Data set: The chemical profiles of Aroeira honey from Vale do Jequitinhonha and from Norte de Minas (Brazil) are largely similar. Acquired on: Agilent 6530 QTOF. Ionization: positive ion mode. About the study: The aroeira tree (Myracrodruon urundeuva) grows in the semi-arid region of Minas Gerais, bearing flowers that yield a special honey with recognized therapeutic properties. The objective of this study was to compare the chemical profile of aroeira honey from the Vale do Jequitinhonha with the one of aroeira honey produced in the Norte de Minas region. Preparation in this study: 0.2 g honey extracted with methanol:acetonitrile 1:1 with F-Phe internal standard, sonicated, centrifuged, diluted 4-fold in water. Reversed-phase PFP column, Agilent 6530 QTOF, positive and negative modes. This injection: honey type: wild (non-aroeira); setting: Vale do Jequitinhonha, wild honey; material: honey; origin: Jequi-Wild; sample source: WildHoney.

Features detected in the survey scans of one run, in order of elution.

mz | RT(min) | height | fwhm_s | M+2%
220.029 | 5.00 | 1.7e3 | 7 | -
330.088 | 5.00 | 1.7e3 | 7 | -
137.964 | 5.00 | 1.0e3 | 8 | -
103.055 | 5.01 | 2.0e3 | 8 | -
110.071 | 5.01 | 1.4e3 | 28 | -
204.063 | 5.01 | 1.2e3 | 5 | -
399.126 | 5.01 | 1.2e3 | 7 | -
318.005 | 5.01 | 1.0e3 | 6 | -
107.049 | 5.02 | 2.8e3 | 6 | -
118.066 | 5.02 | 2.7e3 | 7 | -
331.100 | 5.02 | 1.9e3 | 17 | -
226.046 | 5.02 | 9.6e2 | 9 | -
109.065 | 5.03 | 2.4e3 | 7 | -
110.067 | 5.03 | 1.3e3 | 5 | -
122.024 | 5.04 | 1.2e3 | 8 | -
180.065 | 5.05 | 1.5e3 | 2 | -
235.017 | 5.05 | 9.0e2 | 5 | -
330.155 | 5.06 | 1.8e3 | 8 | -
244.941 | 5.07 | 1.6e3 | 9 | -
314.093 | 5.07 | 1.3e3 | 8 | -
231.145 | 5.07 | 1.2e3 | 5 | -
316.993 | 5.07 | 1.1e3 | 10 | -
141.960 | 5.07 | 1.1e3 | 4 | -
207.034 | 5.08 | 1.1e3 | 8 | -
315.156 | 5.08 | 9.6e2 | 7 | -
273.184 | 5.09 | 9.3e2 | 6 | -
303.151 | 5.09 | 8.9e2 | 6 | -
158.995 | 5.09 | 8.8e2 | 10 | -
174.991 | 5.09 | 1.6e3 | 10 | -
149.060 | 5.09 | 1.4e3 | 5 | -
102.944 | 5.09 | 1.1e3 | 9 | -
358.147 | 5.09 | 1.0e3 | 4 | -
124.963 | 5.09 | 9.1e2 | 8 | -
129.102 | 5.10 | 8.8e2 | 4 | -
381.099 | 5.11 | 1.1e3 | 5 | -
114.065 | 5.11 | 9.7e2 | 11 | -
128.107 | 5.12 | 8.8e2 | 13 | -
273.095 | 5.13 | 3.1e3 | 12 | -
324.145 | 5.13 | 1.1e3 | 31 | -
193.933 | 5.13 | 9.0e2 | 11 | -
301.091 | 5.14 | 1.6e3 | 8 | -
124.043 | 5.14 | 1.2e3 | 2 | -
296.159 | 5.14 | 9.3e2 | 17 | -
316.138 | 5.15 | 3.3e3 | 11 | -
161.065 | 5.15 | 2.6e3 | 20 | -
297.240 | 5.15 | 1.9e3 | 14 | -
114.948 | 5.15 | 1.3e3 | 9 | -
126.949 | 5.15 | 1.0e3 | 10 | -
121.030 | 5.15 | 2.5e3 | 13 | -
342.155 | 5.15 | 1.6e3 | 7 | -
140.957 | 5.15 | 1.6e3 | 24 | -
126.968 | 5.15 | 1.5e3 | 3 | -
175.919 | 5.15 | 1.1e3 | 36 | -
129.101 | 5.15 | 8.7e2 | 6 | -
216.123 | 5.16 | 1.2e3 | 18 | -
122.054 | 5.16 | 1.2e3 | 8 | -
167.035 | 5.16 | 1.1e3 | 14 | -
144.102 | 5.17 | 1.8e3 | 25 | -
308.116 | 5.17 | 1.4e3 | 5 | -
127.073 | 5.17 | 1.1e3 | 26 | -
134.941 | 5.17 | 8.7e2 | 12 | -
236.151 | 5.18 | 1.2e3 | 4 | -
315.155 | 5.18 | 1.2e3 | 6 | -
280.114 | 5.18 | 1.1e3 | 9 | -
438.201 | 5.18 | 9.0e2 | 12 | -
278.150 | 5.19 | 2.4e3 | 22 | -
441.804 | 5.20 | 1.2e3 | 7 | -
125.023 | 5.20 | 2.3e3 | 5 | -
180.978 | 5.20 | 1.4e3 | 24 | -
152.980 | 5.21 | 1.5e3 | 39 | -
249.154 | 5.21 | 1.2e3 | 9 | -
361.112 | 5.21 | 9.6e2 | 14 | -
137.964 | 5.22 | 1.3e3 | 34 | -
488.177 | 5.22 | 8.8e2 | 17 | -
316.997 | 5.24 | 1.6e3 | 4 | -
106.973 | 5.24 | 1.1e3 | 9 | -
330.155 | 5.25 | 2.9e3 | 8 | -
329.171 | 5.25 | 1.4e3 | 25 | -
120.082 | 5.25 | 8.9e2 | 8 | -
212.127 | 5.26 | 1.1e3 | 16 | -
162.112 | 5.27 | 1.1e3 | 6 | -
149.063 | 5.27 | 1.1e3 | 4 | -
129.054 | 5.27 | 1.1e3 | 2 | -
174.969 | 5.27 | 9.8e2 | 5 | -
326.164 | 5.28 | 9.3e2 | 4 | -
122.097 | 5.29 | 1.9e3 | 11 | -
234.149 | 5.29 | 1.5e3 | 14 | -
236.148 | 5.29 | 1.1e3 | 12 | -
311.137 | 5.29 | 9.1e2 | 12 | -
223.063 | 5.29 | 8.7e2 | 15 | -
113.964 | 5.30 | 2.1e3 | 48 | -
311.076 | 5.31 | 1.8e3 | 4 | -
121.030 | 5.32 | 2.2e3 | 11 | -
287.074 | 5.32 | 1.6e3 | 13 | -
382.148 | 5.32 | 1.4e3 | 30 | -
120.909 | 5.32 | 1.1e3 | 4 | -
137.060 | 5.32 | 1.1e3 | 11 | -
218.935 | 5.32 | 9.5e2 | 4 | -
296.112 | 5.32 | 9.2e2 | 9 | -
243.944 | 5.32 | 9.1e2 | 8 | -
174.991 | 5.33 | 1.6e3 | 13 | -
123.047 | 5.33 | 1.0e3 | 9 | -
105.036 | 5.33 | 1.0e3 | 7 | -
114.949 | 5.33 | 1.0e3 | 21 | -
315.160 | 5.33 | 9.9e2 | 6 | -
234.152 | 5.34 | 1.1e3 | 5 | -
129.101 | 5.34 | 9.0e2 | 9 | -
242.157 | 5.35 | 1.2e3 | 9 | -
193.930 | 5.36 | 1.2e3 | 10 | -
137.063 | 5.36 | 1.1e3 | 5 | -
119.050 | 5.36 | 9.5e2 | 5 | -
161.065 | 5.37 | 1.3e3 | 5 | -
122.055 | 5.37 | 1.3e3 | 17 | -
142.948 | 5.37 | 9.6e2 | 8 | -
179.073 | 5.38 | 1.0e3 | 4 | -
135.042 | 5.38 | 9.5e2 | 7 | -
109.945 | 5.39 | 1.3e3 | 5 | -
167.034 | 5.39 | 1.2e3 | 3 | -
129.103 | 5.39 | 1.1e3 | 7 | -
330.156 | 5.40 | 2.4e3 | 4 | -
315.155 | 5.40 | 1.2e3 | 16 | -
122.967 | 5.41 | 2.0e3 | 28 | -
284.150 | 5.41 | 1.2e3 | 4 | -
114.067 | 5.41 | 9.8e2 | 9 | -
216.126 | 5.42 | 9.4e2 | 4 | -
124.963 | 5.42 | 8.7e2 | 13 | -
115.931 | 5.42 | 1.1e3 | 5 | -
141.002 | 5.43 | 1.6e3 | 31 | -
136.988 | 5.43 | 1.1e3 | 10 | -
300.143 | 5.43 | 9.5e2 | 4 | -
129.054 | 5.43 | 9.2e2 | 4 | -
316.998 | 5.43 | 9.1e2 | 7 | -
307.102 | 5.44 | 9.6e2 | 5 | -
126.055 | 5.44 | 9.2e2 | 4 | -
100.933 | 5.45 | 2.1e3 | 12 | -
457.211 | 5.45 | 1.5e3 | 22 | -
241.028 | 5.45 | 1.0e3 | 36 | -
239.996 | 5.45 | 9.9e2 | 5 | -
358.148 | 5.45 | 9.2e2 | 7 | -
182.997 | 5.46 | 2.7e3 | 5 | -
223.065 | 5.46 | 9.9e2 | 3 | -
441.802 | 5.47 | 1.1e3 | 43 | -
164.983 | 5.47 | 1.1e3 | 3 | -
179.071 | 5.47 | 9.0e2 | 29 | -
430.158 | 5.47 | 2.1e3 | 6 | -
166.051 | 5.48 | 1.6e3 | 15 | -
156.922 | 5.48 | 9.4e2 | 7 | -
265.021 | 5.49 | 1.4e3 | 7 | -
145.050 | 5.49 | 1.4e3 | 7 | -
127.073 | 5.49 | 1.2e3 | 26 | -
104.009 | 5.49 | 1.0e3 | 5 | -
115.038 | 5.50 | 1.2e3 | 5 | -
236.151 | 5.50 | 1.1e3 | 6 | -
142.997 | 5.50 | 9.0e2 | 5 | -
136.040 | 5.50 | 8.8e2 | 3 | -
144.102 | 5.51 | 1.5e3 | 16 | -
144.980 | 5.51 | 9.7e2 | 14 | -
153.058 | 5.52 | 1.8e3 | 2 | -
178.087 | 5.52 | 1.3e3 | 5 | -
382.150 | 5.52 | 1.1e3 | 4 | -
167.071 | 5.52 | 1.1e3 | 12 | -
158.154 | 5.52 | 1.0e3 | 25 | -
122.056 | 5.52 | 9.8e2 | 3 | -
438.198 | 5.53 | 1.9e3 | 22 | -
265.024 | 5.53 | 1.6e3 | 19 | -
148.040 | 5.53 | 1.6e3 | 10 | -
236.148 | 5.53 | 9.4e2 | 10 | -
324.145 | 5.53 | 2.6e3 | 6 | -
316.142 | 5.53 | 1.3e3 | 9 | -
126.971 | 5.53 | 1.0e3 | 5 | -
150.113 | 5.53 | 8.8e2 | 15 | -
273.183 | 5.53 | 8.8e2 | 4 | -
149.057 | 5.54 | 1.7e3 | 4 | -
140.957 | 5.54 | 1.6e3 | 14 | -
111.946 | 5.54 | 1.4e3 | 4 | -
291.071 | 5.55 | 2.0e3 | 4 | -
149.063 | 5.55 | 1.5e3 | 5 | -
307.043 | 5.55 | 1.0e3 | 7 | -
316.995 | 5.55 | 9.2e2 | 7 | -
241.944 | 5.56 | 2.6e3 | 208 | -
306.082 | 5.56 | 1.3e3 | 5 | -
123.053 | 5.56 | 1.0e3 | 10 | -
383.148 | 5.57 | 1.2e3 | 9 | -
105.034 | 5.57 | 1.0e3 | 15 | -
309.057 | 5.57 | 8.8e2 | 15 | -
121.031 | 5.58 | 2.4e3 | 7 | -
198.113 | 5.58 | 1.5e3 | 11 | -
159.027 | 5.58 | 1.4e3 | 7 | -
114.066 | 5.58 | 9.9e2 | 8 | -
255.269 | 5.58 | 9.3e2 | 10 | -
123.047 | 5.59 | 9.9e2 | 7 | -
297.241 | 5.60 | 1.4e3 | 18 | -
116.931 | 5.60 | 1.4e3 | 19 | -
130.029 | 5.60 | 1.1e3 | 5 | -
340.139 | 5.61 | 1.9e3 | 8 | -
162.106 | 5.61 | 9.6e2 | 6 | -
123.116 | 5.61 | 9.1e2 | 4 | -
246.133 | 5.61 | 8.7e2 | 9 | -
141.000 | 5.62 | 1.5e3 | 8 | -
110.955 | 5.62 | 8.7e2 | 4 | -
142.087 | 5.63 | 1.3e3 | 4 | -
123.081 | 5.63 | 9.9e2 | 8 | -
102.128 | 5.63 | 2.8e3 | 32 | -
291.081 | 5.63 | 1.5e3 | 5 | -
210.075 | 5.63 | 1.0e3 | 6 | -
329.078 | 5.63 | 9.4e2 | 5 | -
252.955 | 5.63 | 9.3e2 | 5 | -
233.137 | 5.63 | 9.2e2 | 16 | -
301.092 | 5.64 | 1.8e3 | 6 | -
389.053 | 5.64 | 1.6e3 | 5 | -
116.071 | 5.64 | 1.2e3 | 7 | -
167.034 | 5.64 | 1.1e3 | 6 | -
148.038 | 5.64 | 1.1e3 | 3 | -
124.963 | 5.64 | 9.5e2 | 4 | -
129.021 | 5.64 | 9.2e2 | 5 | -
405.022 | 5.64 | 9.2e2 | 4 | -
104.108 | 5.64 | 8.7e2 | 9 | -
327.056 | 5.65 | 1.6e3 | 7 | -
145.048 | 5.65 | 1.1e3 | 6 | -
311.076 | 5.66 | 1.3e3 | 9 | -
327.050 | 5.66 | 1.1e3 | 6 | -
345.024 | 5.66 | 1.1e3 | 6 | -
207.030 | 5.66 | 1.0e3 | 18 | -
216.980 | 5.66 | 9.3e2 | 11 | -
307.049 | 5.66 | 9.1e2 | 4 | -
207.032 | 5.67 | 9.5e2 | 5 | -
217.105 | 5.67 | 9.4e2 | 9 | -
342.155 | 5.68 | 1.5e3 | 40 | -
343.025 | 5.68 | 1.4e3 | 7 | -
141.003 | 5.68 | 1.1e3 | 6 | -
151.034 | 5.68 | 9.2e2 | 6 | -
216.123 | 5.69 | 1.0e3 | 4 | -
180.976 | 5.69 | 1.0e3 | 16 | -
315.105 | 5.69 | 1.6e3 | 6 | -
141.958 | 5.70 | 1.2e3 | 11 | -
114.952 | 5.70 | 9.0e2 | 3 | -
256.117 | 5.71 | 1.2e3 | 4 | -
441.298 | 5.71 | 9.6e2 | 28 | -
353.304 | 5.71 | 8.9e2 | 22 | -
174.992 | 5.72 | 1.3e3 | 21 | -
113.061 | 5.72 | 9.6e2 | 12 | -
317.000 | 5.72 | 9.4e2 | 8 | -
105.070 | 5.72 | 9.2e2 | 6 | -
174.055 | 5.73 | 1.1e3 | 6 | -
126.948 | 5.73 | 1.1e3 | 28 | -
229.154 | 5.74 | 1.7e3 | 9 | -
382.149 | 5.74 | 1.1e3 | 18 | -
238.107 | 5.75 | 1.2e3 | 5 | -
102.944 | 5.75 | 9.6e2 | 27 | -
246.079 | 5.76 | 8.8e2 | 4 | -
297.238 | 5.77 | 1.5e3 | 12 | -
167.034 | 5.77 | 1.4e3 | 8 | -
161.060 | 5.77 | 1.3e3 | 18 | -
233.135 | 5.77 | 1.1e3 | 12 | -
246.075 | 5.77 | 1.1e3 | 3 | -
236.149 | 5.77 | 9.0e2 | 7 | -
241.031 | 5.77 | 8.9e2 | 7 | -
126.950 | 5.78 | 1.2e3 | 4 | -
445.797 | 5.78 | 1.2e3 | 45 | -
252.124 | 5.78 | 9.4e2 | 9 | -
139.006 | 5.78 | 9.3e2 | 6 | -
108.914 | 5.78 | 9.1e2 | 25 | -
255.269 | 5.78 | 8.8e2 | 5 | -
234.148 | 5.79 | 1.2e3 | 6 | -
178.087 | 5.79 | 1.1e3 | 10 | -
110.072 | 5.79 | 1.1e3 | 4 | -
273.093 | 5.79 | 1.1e3 | 3 | -
276.144 | 5.79 | 9.3e2 | 8 | -
100.957 | 5.80 | 1.5e3 | 19 | -
273.097 | 5.80 | 9.7e2 | 8 | -
245.078 | 5.80 | 9.6e2 | 5 | -
279.160 | 5.80 | 1.4e3 | 8 | -
382.147 | 5.81 | 1.4e3 | 14 | -
266.101 | 5.81 | 9.1e2 | 6 | -
310.128 | 5.82 | 8.9e2 | 15 | -
241.157 | 5.83 | 1.5e3 | 4 | -
316.993 | 5.83 | 1.0e3 | 9 | -
419.315 | 5.83 | 1.0e3 | 21 | -
105.070 | 5.83 | 8.8e2 | 3 | -
122.055 | 5.84 | 1.1e3 | 20 | -
108.081 | 5.85 | 1.3e3 | 11 | -
121.029 | 5.85 | 2.1e3 | 12 | -
243.941 | 5.85 | 1.1e3 | 19 | -
132.103 | 5.85 | 1.1e3 | 4 | -
235.013 | 5.85 | 9.5e2 | 12 | -
158.997 | 5.85 | 9.5e2 | 8 | -
136.062 | 5.86 | 1.1e3 | 7 | -
157.008 | 5.86 | 9.8e2 | 14 | -
124.962 | 5.86 | 9.8e2 | 7 | -
114.066 | 5.87 | 9.0e2 | 20 | -
129.103 | 5.89 | 1.1e3 | 4 | -
141.000 | 5.90 | 1.2e3 | 6 | -
186.968 | 5.90 | 9.5e2 | 4 | -
198.930 | 5.90 | 1.1e3 | 3 | -
111.010 | 5.90 | 8.9e2 | 4 | -
110.071 | 5.91 | 1.8e3 | 27 | -
152.070 | 5.92 | 1.5e3 | 4 | -
234.150 | 5.92 | 1.3e3 | 17 | -
170.996 | 5.93 | 1.3e3 | 7 | -
138.058 | 5.93 | 1.3e3 | 4 | -
216.124 | 5.94 | 1.3e3 | 8 | -
175.918 | 5.94 | 1.1e3 | 2 | -
167.034 | 5.95 | 9.4e2 | 5 | -
316.994 | 5.95 | 9.3e2 | 3 | -
303.147 | 5.95 | 9.1e2 | 6 | -
137.061 | 5.95 | 9.0e2 | 7 | -
141.003 | 5.96 | 1.6e3 | 25 | -
123.043 | 5.96 | 1.2e3 | 8 | -
180.102 | 5.96 | 1.2e3 | 5 | -
116.933 | 5.96 | 1.1e3 | 3 | -
284.148 | 5.96 | 1.1e3 | 4 | -
180.974 | 5.96 | 1.0e3 | 27 | -
224.129 | 5.97 | 2.0e3 | 4 | -
152.981 | 5.97 | 1.8e3 | 46 | -
279.159 | 5.97 | 1.6e3 | 27 | -
165.054 | 5.97 | 1.2e3 | 6 | -
166.959 | 5.98 | 1.4e3 | 6 | -
162.130 | 5.98 | 9.1e2 | 18 | -
441.297 | 5.98 | 9.0e2 | 18 | -
114.969 | 5.98 | 8.8e2 | 14 | -
340.140 | 5.99 | 1.6e3 | 8 | -
124.040 | 6.00 | 1.4e3 | 50 | -
122.969 | 6.00 | 1.4e3 | 13 | -
126.967 | 6.00 | 1.4e3 | 17 | -
315.104 | 6.01 | 1.9e3 | 6 | -
149.061 | 6.01 | 1.6e3 | 9 | -
329.065 | 6.02 | 1.5e3 | 9 | -
329.173 | 6.02 | 1.4e3 | 35 | -
287.076 | 6.02 | 1.2e3 | 5 | -
144.102 | 6.02 | 9.9e2 | 6 | -
122.053 | 6.02 | 9.7e2 | 3 | -
255.088 | 6.02 | 9.4e2 | 9 | -
109.030 | 6.03 | 1.5e3 | 4 | -
125.025 | 6.03 | 1.1e3 | 9 | -
216.942 | 6.03 | 1.0e3 | 3 | -
178.125 | 6.03 | 9.5e2 | 11 | -
134.893 | 6.04 | 1.9e3 | 14 | -
309.059 | 6.04 | 1.8e3 | 5 | -
315.157 | 6.04 | 1.6e3 | 8 | -
141.957 | 6.04 | 9.9e2 | 5 | -
145.050 | 6.04 | 8.8e2 | 7 | -
248.092 | 6.05 | 1.7e3 | 5 | -
322.130 | 6.05 | 1.1e3 | 4 | -
120.908 | 6.05 | 1.1e3 | 10 | -
144.980 | 6.05 | 8.9e2 | 13 | -
113.059 | 6.05 | 8.8e2 | 11 | -
188.070 | 6.06 | 2.0e3 | 3 | -
140.958 | 6.07 | 1.6e3 | 36 | -
229.155 | 6.07 | 1.4e3 | 6 | -
161.060 | 6.07 | 1.3e3 | 12 | -
157.008 | 6.07 | 9.9e2 | 9 | -
139.051 | 6.08 | 1.4e3 | 5 | -
138.055 | 6.08 | 1.1e3 | 16 | -
207.034 | 6.08 | 1.1e3 | 10 | -
217.108 | 6.08 | 1.1e3 | 3 | -
241.029 | 6.08 | 1.0e3 | 13 | -
493.182 | 6.09 | 1.6e3 | 4 | -
216.122 | 6.09 | 1.1e3 | 8 | -
216.978 | 6.09 | 1.0e3 | 4 | -
134.942 | 6.09 | 9.7e2 | 16 | -
107.085 | 6.10 | 8.9e2 | 6 | -
175.920 | 6.12 | 1.2e3 | 25 | -
233.141 | 6.13 | 1.2e3 | 8 | -
107.069 | 6.13 | 1.1e3 | 8 | -
114.949 | 6.13 | 9.9e2 | 14 | -
104.009 | 6.13 | 9.2e2 | 8 | -
267.084 | 6.13 | 9.2e2 | 4 | -
265.026 | 6.14 | 1.4e3 | 9 | -
404.155 | 6.14 | 1.2e3 | 5 | -
301.093 | 6.14 | 1.1e3 | 5 | -
316.997 | 6.14 | 9.9e2 | 10 | -
204.056 | 6.14 | 9.6e2 | 24 | -
167.069 | 6.14 | 8.8e2 | 3 | -
354.156 | 6.15 | 2.4e3 | 6 | -
315.159 | 6.15 | 1.2e3 | 6 | -
136.062 | 6.16 | 2.4e3 | 5 | -
150.112 | 6.16 | 1.0e3 | 11 | -
240.943 | 6.17 | 2.8e3 | 173 | -
282.122 | 6.17 | 1.6e3 | 5 | -
219.048 | 6.17 | 1.1e3 | 13 | -
137.060 | 6.17 | 1.1e3 | 4 | -
185.043 | 6.17 | 1.1e3 | 7 | -
193.932 | 6.18 | 1.2e3 | 4 | -
327.048 | 6.18 | 1.0e3 | 4 | -
490.190 | 6.19 | 1.2e3 | 9 | -
108.081 | 6.19 | 8.8e2 | 39 | -
135.044 | 6.20 | 2.0e3 | 15 | -
318.155 | 6.20 | 1.5e3 | 5 | -
291.048 | 6.20 | 9.6e2 | 3 | -
255.268 | 6.20 | 9.5e2 | 17 | -
275.111 | 6.21 | 2.0e3 | 5 | -
122.965 | 6.21 | 1.6e3 | 2 | -
227.069 | 6.21 | 1.3e3 | 5 | -
387.173 | 6.21 | 9.3e2 | 4 | -
140.985 | 6.23 | 1.0e3 | 29 | -
445.799 | 6.23 | 9.6e2 | 12 | -
194.118 | 6.23 | 3.2e3 | 35 | -
121.029 | 6.23 | 2.5e3 | 24 | -
180.102 | 6.23 | 2.3e3 | 6 | -
246.112 | 6.23 | 9.3e2 | 5 | -
